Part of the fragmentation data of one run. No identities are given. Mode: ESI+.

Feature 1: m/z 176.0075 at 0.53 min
mz,intensity
146.0015,13
125.0031,8
116.0055,33
104.0138,44
95.9964,24
95.0077,100
86.9911,12
86.0016,75
77.9723,6
76.9977,14

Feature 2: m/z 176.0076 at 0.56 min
mz,intensity
117.9993,5
116.0049,38
106.9991,14
104.0139,15
96.9951,4
96.0015,7
95.0081,100
86.9922,11
86.0028,48
77.9858,5

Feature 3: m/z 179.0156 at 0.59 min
mz,intensity
161.0135,6
159.0033,36
143.9798,9
142.9757,12
140.0084,13
131.9959,18
103.0018,12
101.0017,100
80.9909,8
79.0203,4

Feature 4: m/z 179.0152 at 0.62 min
mz,intensity
159.0070,45
158.9655,6
143.0135,11
142.9718,15
133.0018,9
110.0075,6
101.0012,100
95.9944,11
93.0663,4

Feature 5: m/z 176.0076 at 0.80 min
mz,intensity
146.0033,14
136.9042,9
125.0086,14
116.0048,39
109.9858,13
104.0132,27
95.0072,100
86.9907,16
86.0018,13
76.9958,9

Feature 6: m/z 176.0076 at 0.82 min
mz,intensity
125.0100,15
116.0065,18
104.0125,28
97.9936,9
95.9982,11
95.0076,100
94.9695,7
86.9968,8
86.0042,13
76.9957,9

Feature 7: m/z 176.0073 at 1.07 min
mz,intensity
146.0075,13
116.0035,45
104.0141,33
95.9960,14
95.0083,100
94.9932,15
86.9938,12
86.0022,62
77.9871,12
76.9999,29

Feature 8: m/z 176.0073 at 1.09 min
mz,intensity
146.0061,18
116.0071,30
107.0030,12
104.0155,25
97.0075,6
95.9971,18
95.0091,100
86.9907,11
86.0020,17
76.9965,27

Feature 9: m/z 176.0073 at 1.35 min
mz,intensity
146.0085,7
125.0089,13
117.0020,5
116.0054,21
105.0109,6
104.0141,21
95.9976,8
95.0081,100
86.9961,7
86.0037,38

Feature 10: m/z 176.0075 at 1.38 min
mz,intensity
153.0139,12
146.0077,17
116.0046,21
104.0131,68
96.0025,30
95.0090,100
87.9943,17
86.0034,74
77.9953,12
77.0006,13

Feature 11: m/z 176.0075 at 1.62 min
mz,intensity
146.0064,6
125.0104,16
116.0056,22
106.9966,6
104.0131,24
97.0046,6
95.0089,100
86.9988,5
86.0031,24
76.9978,14

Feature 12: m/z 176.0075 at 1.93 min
mz,intensity
146.0069,16
125.0117,7
117.0004,7
116.0067,19
107.0008,10
104.0148,28
95.0084,100
86.9978,11
86.0022,32
76.9977,22

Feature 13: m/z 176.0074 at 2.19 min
mz,intensity
146.0054,7
137.0016,7
118.0016,6
116.0061,26
109.9861,7
104.0140,34
95.9999,7
95.0088,100
86.0038,41
76.9981,10

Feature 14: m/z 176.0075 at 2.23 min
mz,intensity
146.0019,5
125.0086,8
116.0044,26
104.0145,37
97.0056,4
95.0086,100
87.9999,6
86.9954,7
86.0022,35
76.9993,13

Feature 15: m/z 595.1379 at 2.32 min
mz,intensity
595.1458,100
578.1416,24
577.1391,99
533.1505,42
518.1201,35
503.0966,45
502.1083,24
501.1193,22
475.1022,17
443.0737,19

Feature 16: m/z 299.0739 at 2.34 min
mz,intensity
232.0301,7
222.2184,12
205.1936,34
153.0200,100
149.1298,18
127.0293,9
125.0249,12
107.0128,16
102.0409,11
97.0346,8

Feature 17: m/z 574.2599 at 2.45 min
mz,intensity
329.1390,77
297.1149,35
285.1146,37
265.0873,27
219.0994,88
207.1008,53
189.0909,70
161.0585,100
151.0753,44
137.0584,47

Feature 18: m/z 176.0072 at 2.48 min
mz,intensity
125.0116,13
116.0069,29
107.0033,7
104.0146,28
97.0013,6
96.0063,5
95.0087,100
86.9906,6
86.0030,31
76.9987,12

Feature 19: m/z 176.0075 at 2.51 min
mz,intensity
146.0061,16
116.0060,18
107.9882,5
104.0137,53
95.9991,15
95.0096,100
86.9936,5
86.0030,38
76.9953,6
76.9429,5

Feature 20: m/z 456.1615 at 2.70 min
mz,intensity
456.1567,9
439.1650,13
438.1545,100
381.0948,10
340.0982,17
339.0869,47
312.0830,9
311.0896,12
283.0880,14
255.0973,14

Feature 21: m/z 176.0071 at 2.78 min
mz,intensity
146.0059,9
118.9928,5
116.0057,27
107.0003,8
104.0129,25
97.9906,6
97.0006,4
95.0086,100
86.0040,31
76.9985,16

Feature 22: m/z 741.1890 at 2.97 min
mz,intensity
449.0884,2
219.0273,12
209.0743,2
209.0441,2
200.0780,11
199.0748,100
191.0337,13
181.0637,3

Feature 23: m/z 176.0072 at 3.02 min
mz,intensity
146.0056,13
125.0035,8
116.0051,28
109.9869,7
104.0142,40
95.0075,100
86.9925,20
86.0033,59
78.9930,5
76.9983,29

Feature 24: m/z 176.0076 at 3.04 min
mz,intensity
146.0079,15
125.0081,12
116.0045,31
104.0145,29
102.9503,9
96.0022,9
95.0087,100
86.9934,22
86.0028,24
76.9977,16

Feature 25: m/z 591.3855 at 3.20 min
mz,intensity
429.3376,49
412.3286,44
411.3298,84
393.3166,65
285.1859,100
267.1735,50
215.1404,67
193.1207,58
173.0956,24
81.0697,23

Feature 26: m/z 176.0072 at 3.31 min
mz,intensity
147.0052,8
146.0074,10
116.0042,40
104.0117,42
97.0022,7
96.0060,11
95.0090,100
86.9947,20
86.0029,67
77.0000,14

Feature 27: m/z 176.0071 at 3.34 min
mz,intensity
137.0031,16
125.0130,17
116.9980,17
116.0049,63
107.9907,13
104.0142,24
96.0086,15
95.0089,100
86.0023,43
77.9877,17

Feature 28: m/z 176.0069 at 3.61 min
mz,intensity
146.0048,13
136.9990,6
125.0080,7
116.0025,37
104.0121,25
95.9997,21
95.0084,100
86.0022,72
76.9971,7
74.9747,6

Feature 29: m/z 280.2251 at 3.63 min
mz,intensity
280.2250,100
224.1623,13
183.1511,6
152.1078,11
119.0883,14
105.0650,6
105.0401,10
96.0456,7
91.0529,10
72.0438,11

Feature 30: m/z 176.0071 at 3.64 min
mz,intensity
136.9995,7
116.0066,15
106.9996,10
106.9840,6
104.0156,16
95.0081,100
86.9940,14
86.0018,23
76.9990,13
72.9938,8

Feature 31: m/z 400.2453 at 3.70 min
mz,intensity
400.2480,14
327.1700,15
281.1538,27
141.0692,9
136.0507,9
135.0442,100
121.0638,12
115.0580,8
81.0320,8
79.0544,23

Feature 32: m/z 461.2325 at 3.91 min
mz,intensity
383.2235,14
365.2098,22
204.1875,10
203.1799,32
163.0387,100
147.1165,27
135.1175,11
133.0994,17
119.0863,16
107.0875,11

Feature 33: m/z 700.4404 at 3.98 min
mz,intensity
360.3194,19
359.3160,59
342.3081,20
341.3049,100
268.2720,8
267.2679,52
109.0996,12
91.0398,8
85.1008,18
73.0281,6

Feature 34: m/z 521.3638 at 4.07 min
mz,intensity
463.2917,21
395.1765,21
359.3157,37
341.3062,100
285.2763,28
267.2701,60
183.9994,22
123.1224,32
95.0830,40
85.1020,32

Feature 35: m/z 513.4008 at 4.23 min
mz,intensity
513.4081,100
441.3167,15
440.3151,57
349.2145,16
339.2328,15
145.1009,20
107.0477,44
105.0694,13
95.0847,17
93.0700,21

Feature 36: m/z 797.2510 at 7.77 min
mz,intensity
797.2576,42
509.0656,4
508.0738,14
507.0685,100
489.0581,16
445.1206,21
427.1149,39
365.1686,4
363.1499,7
148.9255,12

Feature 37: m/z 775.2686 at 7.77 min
mz,intensity
696.3242,17
695.3179,63
695.2495,5
406.1346,18
405.1315,100
387.1211,23
326.1797,8
325.1729,45
307.1649,15
291.1964,9

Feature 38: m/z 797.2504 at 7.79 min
mz,intensity
797.2576,53
508.0700,17
507.0701,100
489.0565,20
445.1231,26
428.1136,11
427.1115,41
409.1029,8
164.9198,8
148.9259,17

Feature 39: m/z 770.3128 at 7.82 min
mz,intensity
594.3878,26
593.3789,75
313.1748,24
304.1950,10
303.1913,67
292.1978,10
291.1948,100
285.1824,11
161.0599,10
123.0425,15

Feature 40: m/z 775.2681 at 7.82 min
mz,intensity
696.3301,14
695.3265,38
406.1379,34
405.1312,100
388.1326,16
387.1238,38
326.1768,12
325.1813,91
307.1667,30
291.1993,17

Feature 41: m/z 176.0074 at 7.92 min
mz,intensity
146.0065,9
125.0113,11
116.0055,32
107.0013,4
104.0137,25
96.0063,6
95.0094,100
86.9950,11
86.0037,40
76.9981,12

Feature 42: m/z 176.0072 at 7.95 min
mz,intensity
146.0079,7
125.0120,5
116.0058,29
107.0001,11
104.0143,25
95.9990,14
95.0090,100
87.0000,7
86.0029,61
76.9975,12

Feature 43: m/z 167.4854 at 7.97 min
mz,intensity
138.0279,14
120.9820,23
109.9976,14
108.0159,27
102.9891,10
101.9990,100
99.9996,55
99.0138,22
90.0075,12
87.0189,9

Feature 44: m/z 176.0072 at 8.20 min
mz,intensity
125.0100,15
116.9950,5
116.0058,14
107.0004,6
104.0139,28
95.9953,5
95.0083,100
86.9955,8
86.0033,33
76.9972,17

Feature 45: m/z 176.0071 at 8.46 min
mz,intensity
119.0049,4
116.0050,8
104.0130,25
97.9959,4
96.9978,5
95.9999,16
95.0096,100
86.9929,11
86.0031,21
76.9967,6

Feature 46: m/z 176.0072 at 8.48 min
mz,intensity
118.9901,4
118.9444,5
116.0053,18
104.0141,21
96.0019,14
95.9803,3
95.0080,100
86.9932,7
86.0039,32
76.9986,11

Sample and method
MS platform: Maxis II HD Bruker q-TOF
Preparation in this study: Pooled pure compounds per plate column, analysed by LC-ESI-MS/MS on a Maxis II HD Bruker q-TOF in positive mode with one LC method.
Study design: A spectral library of natural product standards from the NIH NGC collection, analysed by untargeted LC-MS/MS in positive ionization mode. Each run is a pooled well of pure compounds from a 96-well plate, so there are no experimental groups to compare.
Run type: standard
Material: (3-hydroxyphenyl)-(2,4,6-trihydroxyphenyl)methanone
Project: NIH NGC Natural Products 2406 Standards analyzed by untargeted LC-MS/MS in positive ionization mode - part 1
MassIVE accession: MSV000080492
